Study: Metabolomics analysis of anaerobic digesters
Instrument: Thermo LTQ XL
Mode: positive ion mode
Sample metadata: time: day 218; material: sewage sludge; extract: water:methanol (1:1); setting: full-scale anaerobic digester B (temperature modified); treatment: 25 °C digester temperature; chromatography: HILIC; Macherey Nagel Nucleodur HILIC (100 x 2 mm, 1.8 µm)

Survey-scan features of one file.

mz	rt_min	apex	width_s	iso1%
88.063	1.45	1.5e4	8	-
79.989	1.46	2.2e5	14	-
512.414	1.46	1.0e4	31	-
458.346	1.48	5.0e4	81	-
165.113	1.48	8.8e3	18	-
159.043	1.51	2.6e4	41	-
503.376	1.51	1.3e4	18	-
210.133	1.51	1.2e4	19	-
122.096	1.51	9.9e3	27	-
142.016	1.52	2.0e4	34	-
175.096	1.52	1.9e4	26	-
394.352	1.52	1.4e4	10	-
358.979	1.52	7.8e3	11	-
496.419	1.54	1.2e4	8	-
245.076	1.55	2.1e4	25	-
287.116	1.55	1.6e4	10	-
415.324	1.55	8.1e3	34	-
60.044	1.57	2.3e5	6	-
81.044	1.57	1.1e4	13	-
83.060	1.60	3.3e4	7	-
89.059	1.60	1.9e4	9	-
285.032	1.62	8.7e3	54	-
354.284	1.63	8.2e3	44	-
438.378	1.65	1.8e4	70	-
339.048	1.65	9.0e3	6	-
60.044	1.66	2.8e5	11	-
64.015	1.66	2.5e5	15	-
164.110	1.66	1.5e5	11	-
289.041	1.69	1.7e4	4	-
172.152	1.69	7.9e3	31	-
114.091	1.72	1.5e4	35	-
89.059	1.72	1.2e4	9	-
79.989	1.74	2.7e5	8	-
285.033	1.74	7.8e3	8	-
64.015	1.75	2.4e5	9	-
105.042	1.75	8.5e3	26	-
200.902	1.78	9.4e3	34	-
547.402	1.78	8.0e3	18	-
267.128	1.80	8.4e3	26	-
88.063	1.83	1.5e4	28	-
